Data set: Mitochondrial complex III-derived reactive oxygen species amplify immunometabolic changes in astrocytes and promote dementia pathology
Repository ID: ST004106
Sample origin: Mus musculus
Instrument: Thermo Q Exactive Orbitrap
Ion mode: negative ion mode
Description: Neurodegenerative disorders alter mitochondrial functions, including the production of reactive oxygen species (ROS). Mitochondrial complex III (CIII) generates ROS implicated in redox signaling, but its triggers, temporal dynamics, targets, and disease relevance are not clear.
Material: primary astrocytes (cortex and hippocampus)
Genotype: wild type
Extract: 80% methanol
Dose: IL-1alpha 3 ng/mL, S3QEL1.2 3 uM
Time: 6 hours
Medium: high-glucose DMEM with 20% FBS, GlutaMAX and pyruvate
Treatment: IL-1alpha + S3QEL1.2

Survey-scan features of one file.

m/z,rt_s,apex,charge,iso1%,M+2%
377.113,665,4.7e4,-,-,-
106.041,665,4.3e4,-,-,-
97.029,665,3.8e4,-,-,-
118.023,665,3.8e4,-,-,-
130.014,665,3.6e4,-,-,-
345.141,666,1.7e5,-,-,-
622.140,666,7.7e4,-,-,-
644.122,666,5.6e4,-,-,-
133.052,666,5.6e4,-,-,-
268.092,666,4.6e4,-,-,-
168.049,666,3.6e4,-,-,-
121.041,666,3.3e4,-,-,-
803.208,666,3.1e4,-,-,-
159.066,667,1.8e5,-,-,-
584.167,667,1.5e5,-,-,-
287.101,667,1.4e5,-,-,-
403.098,667,1.4e5,-,-,-
199.072,667,4.9e4,-,-,-
767.232,667,4.5e4,-,-,-
142.026,667,3.1e4,-,-,-
228.064,669,2.2e5,-,-,-
122.985,669,2.1e5,-,-,-
425.146,669,1.5e5,-,-,-
708.185,669,1.3e5,-,-,-
672.208,669,7.9e4,-,-,-
891.250,669,7.7e4,-,-,-
158.910,669,7.5e4,-,-,-
94.972,669,7.1e4,-,-,-
187.061,669,6.1e4,-,-,-
305.931,669,6.0e4,-,-,-
586.164,669,6.0e4,-,-,-
243.077,669,5.4e4,-,-,-
169.040,669,5.1e4,-,-,-
710.181,669,4.0e4,-,-,-
855.273,669,3.5e4,-,-,-
893.246,669,2.8e4,-,-,-
286.104,670,2.3e5,-,-,-
175.061,670,1.7e5,-,-,-
243.098,670,1.5e5,-,-,-
306.217,670,9.0e4,-,-,-
244.059,670,7.0e4,-,-,-
117.075,670,3.8e4,-,-,-
152.046,670,3.6e4,-,-,-
153.067,670,3.6e4,-,-,-
134.025,670,3.2e4,-,-,-
164.071,671,1.5e5,-,-,-
587.119,671,1.4e5,-,-,-
316.116,671,9.9e4,-,-,-
207.051,671,8.9e4,-,-,-
180.066,671,6.7e4,-,-,-
350.049,671,5.9e4,-,-,-
378.098,671,5.9e4,-,-,-
181.072,671,5.5e4,-,-,-
123.028,671,4.4e4,-,-,-
112.052,671,4.1e4,-,-,-
242.052,671,4.1e4,-,-,-
193.072,671,3.0e4,-,-,-
162.049,671,2.8e4,-,-,-
144.038,671,2.6e4,-,-,-
154.027,672,3.4e5,-,-,-
306.047,672,1.1e5,-,-,-
242.067,672,9.3e4,-,-,-
547.102,672,8.8e4,-,-,-
979.290,672,7.0e4,-,-,-
730.165,672,6.0e4,-,-,-
138.031,672,5.8e4,-,-,-
157.014,672,5.7e4,-,-,-
525.118,672,5.2e4,-,-,-
166.051,672,4.9e4,-,-,-
273.092,672,4.8e4,-,-,-
171.139,672,4.3e4,-,-,-
233.155,672,4.1e4,-,-,-
228.099,672,3.5e4,-,-,-
113.061,672,3.3e4,-,-,-
426.162,673,5.7e4,-,-,-
401.130,673,5.6e4,-,-,-
334.126,673,4.6e4,-,-,-
364.023,673,3.6e4,-,-,-
149.061,673,3.1e4,-,-,-
136.015,673,2.4e4,-,-,-
76.521,675,2.8e5,-,-,-
333.059,675,1.2e5,-,-,-
157.087,675,1.0e5,-,-,-
304.061,675,9.4e4,-,-,-
391.020,675,6.6e4,-,-,-
386.002,675,5.9e4,-,-,-
254.067,675,5.0e4,-,-,-
216.013,675,4.7e4,-,-,-
139.999,675,4.3e4,-,-,-
160.007,675,4.3e4,-,-,-
354.053,675,4.1e4,-,-,-
87.045,675,4.0e4,-,-,-
549.098,675,3.9e4,-,-,-
894.201,675,3.9e4,-,-,-
232.083,675,3.6e4,-,-,-
203.030,675,3.6e4,-,-,-
324.084,675,3.5e4,-,-,-
694.189,675,3.5e4,-,-,-
119.025,675,3.1e4,-,-,-
146.025,676,1.6e5,-,-,-
818.208,676,1.3e5,1,38,-
511.124,676,1.3e5,-,-,-
147.020,676,9.0e4,-,-,-
158.082,676,8.4e4,-,-,-
388.000,676,6.7e4,-,-,-
242.985,676,5.8e4,-,-,-
637.140,676,5.5e4,-,-,-
386.016,676,5.3e4,-,-,-
256.236,676,4.1e4,-,-,-
161.036,676,3.4e4,-,-,-
190.014,676,3.3e4,-,-,-
83.025,677,1.6e5,-,-,-
124.004,677,1.4e5,-,-,-
230.022,677,1.3e5,-,-,-
143.071,677,1.2e5,-,-,-
388.066,677,9.1e4,-,-,-
305.939,677,8.8e4,-,-,-
171.020,677,7.6e4,-,-,-
127.004,677,7.0e4,-,-,-
151.051,677,6.7e4,-,-,-
410.049,677,4.7e4,-,-,-
177.034,677,4.6e4,-,-,-
149.024,677,4.6e4,-,-,-
87.055,677,4.1e4,-,-,-
165.030,677,3.6e4,-,-,-
82.954,678,2.6e5,-,-,-
306.053,678,2.1e5,-,-,-
92.975,678,1.6e5,-,-,-
555.116,678,1.3e5,-,-,-
406.001,678,1.2e5,1,29,-
306.220,678,1.0e5,-,-,-
241.012,678,9.7e4,-,-,-
657.123,678,9.4e4,-,-,-
548.095,678,6.3e4,-,-,-
114.936,678,5.3e4,-,-,-
341.109,678,5.1e4,-,-,-
651.115,678,4.6e4,-,-,-
179.046,678,4.1e4,-,-,-
122.033,678,3.7e4,-,-,-
298.028,678,3.6e4,-,-,-
176.035,678,3.3e4,-,-,-
112.922,678,3.2e4,-,-,-
126.020,679,1.5e5,-,-,-
136.040,679,8.0e4,-,-,-
254.078,679,6.9e4,-,-,-
260.088,679,5.5e4,-,-,-
131.091,679,5.1e4,-,-,-
167.046,679,5.0e4,-,-,-
631.177,679,4.7e4,-,-,-
942.222,679,4.4e4,-,-,-
210.088,679,4.3e4,-,-,-
658.177,679,4.0e4,-,-,-
173.056,679,3.5e4,-,-,-
195.041,679,3.3e4,-,-,-
487.181,679,2.8e4,-,-,-
554.176,681,1.5e5,-,-,-
611.198,681,1.5e5,1,35,-
154.087,681,9.4e4,-,-,-
633.180,681,8.1e4,-,-,-
344.032,681,6.9e4,-,-,-
335.074,681,6.3e4,-,-,-
377.001,681,5.9e4,-,-,-
263.088,681,4.3e4,-,-,-
413.080,681,4.2e4,-,-,-
179.035,681,3.5e4,-,-,-
211.001,682,1.8e5,-,-,-
576.159,682,1.0e5,-,-,-
94.030,682,8.2e4,-,-,-
156.998,682,7.1e4,-,-,-
327.076,682,6.5e4,-,-,-
121.041,682,5.3e4,-,-,-
180.059,682,4.7e4,-,-,-
253.093,682,4.3e4,-,-,-
737.242,682,3.8e4,-,-,-
204.004,683,2.7e5,-,-,-
497.094,683,1.8e5,1,28,-
426.035,683,1.3e5,-,-,-
305.099,683,8.5e4,-,-,-
334.071,683,7.1e4,-,-,-
151.040,683,6.2e4,-,-,-
277.050,683,5.3e4,-,-,-
219.051,683,4.2e4,-,-,-
82.954,684,2.9e5,-,-,-
475.113,684,2.0e5,-,-,-
202.072,684,1.3e5,-,-,-
430.159,684,8.3e4,-,-,-
243.044,684,7.7e4,-,-,-
327.997,684,7.4e4,-,-,-
344.076,684,7.0e4,-,-,-
203.067,684,6.5e4,-,-,-
295.093,684,5.3e4,-,-,-
167.035,684,5.0e4,-,-,-
216.013,684,2.8e4,-,-,-
137.003,684,2.4e4,-,-,-
269.075,685,1.9e5,-,-,-
228.036,685,1.6e5,-,-,-
766.106,685,1.2e5,-,-,-
488.162,685,1.2e5,-,-,-
326.097,685,1.2e5,-,-,-
128.039,685,1.0e5,-,-,-
128.030,685,1.0e5,-,-,-
427.156,685,9.3e4,-,-,-
343.091,685,9.0e4,-,-,-
345.070,685,8.7e4,-,-,-
152.035,685,7.4e4,-,-,-
115.076,685,7.0e4,-,-,-
438.110,685,6.7e4,-,-,-
248.090,685,6.0e4,-,-,-
367.051,685,5.6e4,-,-,-
291.027,685,5.3e4,-,-,-
128.072,685,5.2e4,-,-,-
206.012,685,5.2e4,-,-,-
157.025,685,5.1e4,-,-,-
335.055,685,3.9e4,-,-,-
204.033,685,2.9e4,-,-,-
591.182,685,2.4e4,-,-,-
382.550,686,3.3e5,2,29,-
280.103,686,2.6e5,-,-,-
416.128,686,1.2e5,-,-,-
475.096,686,1.2e5,-,-,-
250.019,686,1.1e5,-,-,-
156.001,686,1.0e5,-,-,-
257.176,686,9.7e4,-,-,-
164.035,686,8.9e4,-,-,-
469.126,686,7.4e4,-,-,-
203.056,686,7.0e4,-,-,-
476.164,686,6.1e4,-,-,-
155.010,686,6.0e4,-,-,-
185.093,686,5.8e4,-,-,-
448.017,686,5.5e4,-,-,-
480.101,686,4.7e4,-,-,-
484.102,686,4.5e4,-,-,-
497.078,686,4.1e4,-,-,-
293.099,688,3.5e5,-,-,-
331.055,688,2.0e5,-,-,-
431.090,688,1.7e5,-,-,-
337.050,688,1.6e5,-,-,-
363.097,688,1.2e5,-,-,-
615.124,688,9.5e4,-,-,-
322.071,688,7.3e4,-,-,-
135.031,688,6.4e4,-,-,-
498.147,688,4.5e4,-,-,-
476.115,688,3.7e4,-,-,-
183.970,689,3.6e5,-,-,-
74.025,689,2.7e5,-,-,-
455.095,689,2.6e5,-,-,-
228.049,689,2.5e5,-,-,-
166.993,689,2.1e5,-,-,-
320.011,689,1.8e5,-,-,-
201.981,689,1.7e5,-,-,-
156.912,689,1.6e5,-,-,-
193.035,689,1.3e5,-,-,-
129.032,689,7.5e4,-,-,-
353.036,689,6.9e4,-,-,-
138.031,689,6.6e4,-,-,-
252.000,689,6.4e4,-,-,-
317.057,689,6.3e4,-,-,-
227.960,689,5.8e4,-,-,-
413.045,689,5.6e4,-,-,-
192.034,689,3.5e4,-,-,-
146.055,690,3.5e5,-,-,-
146.056,690,3.0e5,-,-,-
196.028,690,2.4e5,-,-,-
152.002,690,1.8e5,-,-,-
92.975,690,1.5e5,-,-,-
441.099,690,1.5e5,-,-,-
162.020,690,1.2e5,-,-,-
155.046,690,1.2e5,-,-,-
364.037,690,9.2e4,-,-,-
359.044,690,8.6e4,-,-,-
100.040,690,7.5e4,-,-,-
397.988,690,6.7e4,-,-,-
477.076,690,5.9e4,-,-,-
141.056,690,4.7e4,-,-,-
344.019,690,4.4e4,-,-,-
246.971,690,2.5e4,-,-,-
206.001,691,9.7e4,-,-,-
184.061,691,7.5e4,-,-,-
173.045,691,5.5e4,-,-,-
450.173,691,4.4e4,-,-,-
412.146,691,4.0e4,-,-,-
329.084,692,1.7e5,-,-,-
220.028,692,1.5e5,-,-,-
157.123,692,1.5e5,-,-,-
143.108,692,8.8e4,-,-,-
96.009,692,8.7e4,-,-,-
322.114,692,8.7e4,-,-,-
406.018,692,7.7e4,-,-,-
161.058,692,7.5e4,-,-,-
468.011,692,5.7e4,-,-,-
178.051,692,5.3e4,-,-,-
595.108,692,5.2e4,-,-,-
202.018,692,4.5e4,-,-,-
143.046,692,4.1e4,-,-,-
484.116,692,4.1e4,-,-,-
283.105,692,4.0e4,-,-,-
435.026,692,3.9e4,-,-,-
135.019,692,3.0e4,-,-,-
258.038,694,3.4e5,-,-,-
351.078,694,2.0e5,-,-,-
257.078,694,1.3e5,-,-,-
302.099,694,7.8e4,-,-,-
343.112,694,6.8e4,-,-,-
351.066,694,6.5e4,-,-,-
317.039,694,5.4e4,-,-,-
286.104,694,5.4e4,-,-,-
152.046,694,5.1e4,-,-,-
365.093,694,5.1e4,-,-,-
129.031,694,5.0e4,-,-,-
455.114,694,4.7e4,-,-,-
343.127,694,4.7e4,-,-,-
287.986,694,4.6e4,-,-,-
197.986,694,4.5e4,-,-,-
469.110,694,3.7e4,-,-,-
280.020,695,2.3e5,-,-,-
182.043,695,2.0e5,-,-,-
294.083,695,1.9e5,-,-,-
275.088,695,7.8e4,-,-,-
259.986,695,6.5e4,-,-,-
131.071,695,5.2e4,-,-,-
121.040,695,5.1e4,-,-,-
189.077,695,4.6e4,-,-,-
279.083,695,4.5e4,-,-,-
165.030,695,4.5e4,-,-,-
248.023,695,4.4e4,-,-,-
113.061,695,3.8e4,-,-,-
230.067,695,3.5e4,-,-,-
155.071,695,3.2e4,-,-,-
186.041,695,3.2e4,-,-,-
272.054,696,3.4e5,-,-,-
441.079,696,9.3e4,-,-,-
420.034,696,7.9e4,-,-,-
127.040,696,7.1e4,-,-,-
218.020,696,6.2e4,-,-,-
449.055,696,5.5e4,-,-,-
302.002,696,4.9e4,-,-,-
157.025,696,4.6e4,-,-,-
547.120,696,3.9e4,-,-,-
269.088,696,3.5e4,-,-,-
145.087,696,2.8e4,-,-,-
132.023,697,2.0e5,-,-,-
144.066,697,1.8e5,-,-,-
131.990,697,1.7e5,-,-,-
132.022,697,1.3e5,-,-,-
301.052,697,1.3e5,1,25,-
323.047,697,1.3e5,-,-,-
259.057,697,8.7e4,-,-,-
483.077,697,7.0e4,-,-,-
435.039,697,6.7e4,-,-,-
307.151,697,6.2e4,-,-,-
323.035,697,5.7e4,-,-,-
230.944,697,4.9e4,-,-,-
294.036,697,4.5e4,-,-,-
129.092,697,3.8e4,-,-,-
176.035,697,3.3e4,-,-,-
139.007,697,3.0e4,-,-,-
132.038,698,1.4e5,-,-,-
71.014,698,1.4e5,-,-,-
267.072,698,9.7e4,-,-,-
440.050,698,9.2e4,-,-,-
315.096,698,8.8e4,-,-,-
461.096,698,7.2e4,-,-,-
456.085,698,5.9e4,-,-,-
383.972,698,5.6e4,-,-,-
149.024,698,5.3e4,-,-,-
402.125,698,4.0e4,-,-,-
140.994,698,4.0e4,-,-,-
190.951,698,3.8e4,-,-,-
470.100,698,3.2e4,-,-,-
251.989,700,3.1e5,-,-,-
230.007,700,1.9e5,-,-,-
421.024,700,1.1e5,-,-,-
418.068,700,8.1e4,-,-,-
236.004,700,5.1e4,-,-,-
250.995,700,5.0e4,-,-,-
285.979,700,5.0e4,-,-,-
288.888,700,4.2e4,-,-,-
326.906,700,4.1e4,-,-,-
154.026,700,3.6e4,-,-,-
244.959,700,3.5e4,-,-,-
125.965,700,3.5e4,-,-,-
161.036,700,3.2e4,-,-,-
116.043,700,3.0e4,-,-,-
117.928,700,2.3e4,-,-,-
78.959,701,3.7e5,-,-,-
231.955,701,2.1e5,-,-,-
210.910,701,1.9e5,-,-,-
217.083,701,1.6e5,-,-,-
442.069,701,1.5e5,-,-,-
303.023,701,1.2e5,-,-,-
222.978,701,1.0e5,-,-,-
99.045,701,1.0e5,-,-,-
208.962,701,8.4e4,-,-,-
282.944,701,8.3e4,-,-,-
143.054,701,7.9e4,-,-,-
100.934,701,6.2e4,-,-,-
289.025,701,5.0e4,-,-,-
462.032,701,4.6e4,-,-,-
331.013,701,4.3e4,-,-,-
271.105,701,4.2e4,-,-,-
